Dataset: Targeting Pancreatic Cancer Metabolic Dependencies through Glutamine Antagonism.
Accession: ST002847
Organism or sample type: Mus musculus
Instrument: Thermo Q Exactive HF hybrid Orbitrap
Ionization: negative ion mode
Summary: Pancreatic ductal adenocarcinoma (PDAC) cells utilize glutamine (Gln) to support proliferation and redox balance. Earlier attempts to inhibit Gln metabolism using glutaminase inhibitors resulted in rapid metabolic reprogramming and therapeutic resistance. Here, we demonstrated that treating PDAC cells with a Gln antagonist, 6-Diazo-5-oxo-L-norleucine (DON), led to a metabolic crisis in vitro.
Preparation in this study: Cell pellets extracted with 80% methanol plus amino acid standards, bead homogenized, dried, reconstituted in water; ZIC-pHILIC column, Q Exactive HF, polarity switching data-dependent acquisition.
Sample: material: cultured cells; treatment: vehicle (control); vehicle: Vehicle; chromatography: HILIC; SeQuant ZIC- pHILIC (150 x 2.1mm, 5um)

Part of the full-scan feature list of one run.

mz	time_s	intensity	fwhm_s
185.154	165	1.1e5	14
227.262	165	1.0e5	20
197.154	165	8.5e4	14
381.953	165	7.7e4	15
243.196	165	7.7e4	12
239.139	165	6.9e4	185
321.170	165	6.4e4	14
241.573	165	5.8e4	21
794.547	165	5.4e4	50
297.170	165	4.4e4	11
241.180	165	4.4e4	14
307.155	165	4.3e4	15
223.133	165	3.5e4	19
92.024	165	2.7e4	41
500.277	167	1.4e5	28
494.251	167	1.3e5	21
496.267	167	9.4e4	24
329.190	167	9.3e4	19
187.133	167	7.4e4	11
383.951	167	6.7e4	12
568.360	167	6.5e4	38
421.271	167	6.4e4	26
260.638	167	6.3e4	18
242.220	167	5.7e4	9
618.583	167	5.5e4	24
257.175	167	5.4e4	16
327.180	167	4.8e4	15
569.271	167	4.6e4	19
313.237	167	4.4e4	15
225.149	167	4.3e4	13
315.253	167	4.3e4	14
215.164	167	3.9e4	15
267.196	167	3.7e4	24
619.286	169	1.2e5	26
437.285	169	1.1e5	31
463.301	169	6.1e4	29
351.216	169	5.9e4	19
226.180	169	5.3e4	26
223.170	169	4.6e4	14
610.370	169	4.3e4	21
252.100	169	4.2e4	13
311.222	169	4.0e4	13
269.139	169	3.7e4	11
510.319	169	3.5e4	16
584.327	169	3.4e4	22
215.970	170	1.2e5	11
557.327	170	8.0e4	26
269.213	170	6.7e4	9
595.287	170	6.2e4	29
502.293	170	3.9e4	27
143.034	170	3.1e4	9
121.973	172	1.0e5	15
220.083	172	9.6e4	36
333.197	172	6.5e4	10
291.123	172	4.4e4	14
331.142	172	3.9e4	11
238.108	173	7.7e4	42
572.290	173	5.9e4	28
196.024	173	4.3e4	10
225.076	173	3.2e4	14
285.134	173	3.2e4	34
204.946	173	3.1e4	9
542.345	174	1.1e5	33
249.032	174	7.5e4	11
149.009	174	6.6e4	9
450.261	174	5.6e4	30
173.117	174	4.9e4	16
381.264	174	4.4e4	16
199.133	174	4.1e4	7
274.124	174	3.1e4	10
586.342	174	2.5e4	11
173.024	176	1.6e5	8
409.235	176	1.3e5	36
452.277	176	1.3e5	33
554.308	176	8.6e4	32
584.355	176	8.5e4	38
78.086	176	7.4e4	16
269.967	176	5.9e4	11
134.893	176	5.5e4	11
277.108	176	3.9e4	8
166.040	176	3.8e4	11
167.037	176	2.9e4	10
717.525	176	2.5e4	27
163.112	177	1.1e5	16
438.298	177	7.6e4	21
301.157	177	4.9e4	14
381.203	177	4.8e4	32
221.081	177	3.4e4	11
99.924	177	3.2e4	15
105.017	177	2.7e4	8
407.219	179	6.0e4	18
329.232	179	3.5e4	16
133.011	179	2.8e4	8
355.248	181	3.1e4	12
89.041	183	8.2e4	16
78.098	183	2.5e4	15
111.019	183	2.4e4	47
106.040	184	1.6e5	12
107.035	184	5.4e4	11
138.018	184	3.7e4	13
141.091	184	3.3e4	9
321.191	184	2.8e4	12
203.868	184	2.6e4	16
143.914	185	4.2e4	25
185.117	187	3.9e4	21
258.170	187	2.9e4	9
93.017	187	2.7e4	10
237.113	188	2.5e4	23
277.155	189	2.6e4	12
171.102	190	1.6e5	14
127.896	190	6.0e4	93
204.088	192	4.9e4	14
201.112	192	2.8e4	30
243.171	193	4.0e4	9
165.019	193	2.6e4	6
228.160	194	8.1e4	9
369.227	194	6.5e4	10
281.336	194	4.6e4	17
255.308	194	4.0e4	17
281.165	194	4.0e4	13
451.328	194	3.8e4	13
283.352	194	3.3e4	16
145.086	195	4.5e4	9
91.006	195	3.4e4	13
175.097	195	2.6e4	8
185.027	197	1.5e5	7
157.086	197	7.7e4	9
263.149	197	3.8e4	8
183.102	197	3.3e4	8
283.179	197	2.8e4	9
236.092	198	1.3e5	7
157.086	198	1.1e5	9
214.144	198	9.3e4	6
281.175	198	6.2e4	6
182.045	198	5.3e4	6
229.155	198	5.3e4	7
199.097	198	4.6e4	9
121.990	198	4.4e4	7
165.055	198	4.1e4	7
187.097	198	3.7e4	11
227.092	198	3.5e4	9
215.092	198	3.2e4	19
338.244	198	2.8e4	7
205.108	198	2.6e4	7
311.186	200	1.7e5	7
185.081	200	4.3e4	16
241.143	200	4.0e4	8
400.093	200	3.7e4	10
261.134	200	3.5e4	8
337.905	200	3.3e4	10
121.988	200	3.3e4	8
325.164	200	3.2e4	7
78.062	200	2.8e4	12
217.107	200	2.8e4	10
68.984	201	8.8e4	5
255.160	201	4.3e4	11
94.963	201	3.0e4	9
78.063	203	4.0e4	7
69.005	204	1.2e5	14
231.931	204	3.0e4	16
111.007	204	2.9e4	37
229.935	205	6.7e4	13
213.963	205	6.6e4	13
277.122	205	6.3e4	22
166.014	208	6.1e4	23
78.085	208	3.2e4	8
121.993	208	3.0e4	10
122.015	208	2.6e4	6
78.075	208	2.5e4	8
78.086	209	3.7e4	13
121.970	209	3.4e4	8
78.064	209	3.1e4	8
78.073	210	3.0e4	9
394.161	211	3.5e4	34
112.963	213	1.5e5	13
170.996	213	4.8e4	13
78.085	213	3.3e4	6
165.040	214	4.7e4	33
150.001	215	7.9e4	12
121.028	215	7.5e4	9
137.023	215	3.1e4	19
131.070	217	1.3e5	19
225.160	217	9.3e4	23
93.000	218	9.5e4	38
121.965	218	2.9e4	5
149.000	219	1.1e5	11
78.073	219	3.0e4	20
91.037	220	6.3e4	21
93.018	220	4.5e4	20
121.989	222	6.1e4	9
121.966	222	3.9e4	9
78.084	223	3.4e4	15
329.287	223	3.2e4	219
171.011	223	3.0e4	19
221.799	223	2.5e4	34
134.864	224	1.3e5	19
91.036	224	7.2e4	8
168.013	224	6.5e4	7
122.011	224	6.4e4	11
136.861	224	5.0e4	20
165.474	224	3.6e4	11
121.989	226	8.7e4	10
91.005	226	7.5e4	13
166.942	226	7.4e4	8
93.018	226	6.0e4	14
833.608	226	5.8e4	130
78.061	226	5.6e4	10
78.073	226	4.7e4	8
487.952	226	4.0e4	20
165.900	226	3.1e4	12
170.020	226	2.8e4	44
157.049	226	2.7e4	57
750.542	227	7.3e4	114
121.967	227	5.6e4	7
122.012	227	5.4e4	6
165.953	227	3.8e4	9
78.062	227	3.5e4	13
700.498	227	3.1e4	31
223.797	227	3.0e4	36
752.558	227	2.7e4	20
685.513	227	2.6e4	11
169.969	229	7.1e4	11
91.005	229	6.7e4	22
78.072	229	5.8e4	8
116.927	229	5.0e4	7
165.040	229	3.8e4	48
94.963	229	3.8e4	15
160.025	229	3.5e4	20
171.065	229	3.3e4	13
121.966	230	6.3e4	7
78.084	230	6.2e4	10
165.474	230	5.6e4	12
166.485	230	5.2e4	16
94.962	230	4.1e4	31
121.993	230	3.6e4	8
78.074	230	3.1e4	9
107.035	230	3.0e4	16
78.095	230	2.6e4	11
179.055	230	2.5e4	41
700.526	231	5.8e4	154
744.552	231	5.4e4	99
180.033	231	3.8e4	20
224.802	231	3.7e4	30
780.573	231	3.3e4	286
487.943	231	3.3e4	9
98.023	231	2.7e4	44
149.046	231	2.6e4	14
134.864	233	1.2e5	19
203.833	233	3.7e4	19
181.973	233	3.6e4	23
832.605	234	1.1e5	225
121.989	234	6.6e4	5
78.061	234	5.8e4	14
122.011	234	4.6e4	8
204.123	234	4.1e4	24
121.966	234	4.1e4	10
205.832	234	2.8e4	30
78.084	235	4.1e4	9
78.073	235	4.0e4	7
166.092	238	5.8e4	22
209.045	238	4.0e4	46
874.615	239	3.7e4	180
94.996	239	3.2e4	17
226.800	239	2.6e4	33
160.025	239	2.5e4	20
140.071	241	2.8e4	23
131.070	241	2.5e4	8
121.986	242	3.4e4	8
354.051	244	4.7e4	27
165.941	244	4.1e4	7
188.092	244	2.5e4	48
121.989	250	3.4e4	6
128.016	253	1.2e5	29
91.037	254	4.3e4	27
165.940	254	2.5e4	13
91.005	257	4.5e4	9
265.119	260	2.6e4	64
121.015	261	3.2e4	9
121.988	261	3.0e4	9
121.986	264	2.7e4	8
171.066	264	2.6e4	18
162.902	266	9.6e4	10
164.899	266	3.9e4	13
143.914	268	9.2e4	12
134.893	268	5.8e4	7
91.005	268	4.5e4	12
117.927	268	4.0e4	9
99.924	268	4.0e4	15
94.963	268	3.9e4	9
126.904	270	1.2e5	166
121.063	270	4.9e4	13
121.064	272	4.4e4	20
121.016	272	4.1e4	8
125.034	272	3.5e4	31
241.082	272	2.5e4	24
106.040	273	1.3e5	5
107.035	273	4.3e4	9
120.995	274	4.1e4	91
121.988	274	2.9e4	11
166.014	279	5.4e4	5
121.985	279	2.7e4	5
221.092	285	6.6e4	31
166.015	285	5.8e4	8
121.987	286	2.8e4	11
176.038	289	1.2e5	31
106.040	289	1.1e5	12
201.124	292	5.0e4	46
155.070	293	2.6e4	15
194.868	294	1.0e5	174
134.046	294	2.5e4	31
224.803	296	3.4e4	100
166.093	300	5.5e4	20
94.997	300	3.4e4	14
91.037	300	2.5e4	12
172.957	301	3.0e4	7
121.988	301	2.4e4	18
139.006	302	6.5e4	115
251.103	306	8.4e4	41
231.134	309	6.0e4	41
107.035	309	3.0e4	13
168.066	311	1.1e5	16
87.044	311	7.2e4	34
121.987	312	2.8e4	18
93.045	313	1.2e5	22
106.040	313	9.3e4	11
191.082	314	2.5e4	29
166.092	316	6.3e4	24
94.996	316	4.0e4	23
85.028	320	9.3e4	28
134.019	324	4.4e4	9
91.037	324	3.0e4	11
166.093	325	6.2e4	8
94.996	325	3.8e4	8
91.006	325	3.5e4	27
166.015	327	6.4e4	8
133.963	327	4.3e4	15
127.983	327	2.6e4	13
217.107	328	3.1e4	32
139.006	332	6.9e4	17
121.986	335	2.8e4	7
94.963	336	4.0e4	8
162.052	336	2.8e4	23
166.092	339	6.5e4	18
94.996	339	4.2e4	18
121.985	339	2.9e4	5
117.058	341	1.6e5	20
187.108	342	1.6e5	32
114.055	342	9.2e4	20
267.145	344	5.2e4	35
121.987	344	3.0e4	10
615.309	344	2.5e4	40
136.990	345	2.7e4	18
115.039	348	1.1e5	21
139.006	350	7.8e4	18
166.093	351	6.8e4	11
166.014	355	6.8e4	6
136.861	355	3.2e4	129
258.145	358	5.7e4	31
121.988	358	2.6e4	9
134.864	359	1.1e5	89
166.015	359	6.4e4	7
160.061	359	5.0e4	21
94.996	359	4.7e4	11
91.037	359	3.3e4	7
128.036	361	3.7e4	13
106.040	363	2.8e4	11
169.097	366	1.6e5	96
168.049	369	9.2e4	217
221.092	369	3.7e4	19
135.050	369	3.1e4	11
121.987	370	2.5e4	5
202.108	373	8.8e4	19
166.014	373	7.4e4	32
94.962	373	5.3e4	32
209.125	373	4.8e4	24
434.213	374	2.5e4	25
170.996	375	1.5e5	61
121.988	375	4.0e4	5
73.028	377	6.8e4	19
166.016	378	4.1e4	9
121.990	378	3.0e4	10
173.045	379	2.6e4	41
135.050	379	2.4e4	4
107.933	382	1.5e5	149
244.129	382	5.6e4	24
111.008	382	3.9e4	58
185.081	382	3.8e4	63
410.156	382	3.1e4	23
167.057	383	1.3e5	146
120.997	384	3.3e4	11
172.957	386	6.8e4	33
130.050	389	1.4e5	15
187.108	389	9.8e4	16
127.983	389	6.1e4	45
124.999	389	2.6e4	16
88.039	390	7.2e4	23
119.970	390	3.5e4	11
170.020	391	1.3e5	17
129.012	391	3.0e4	35
112.039	391	2.5e4	15
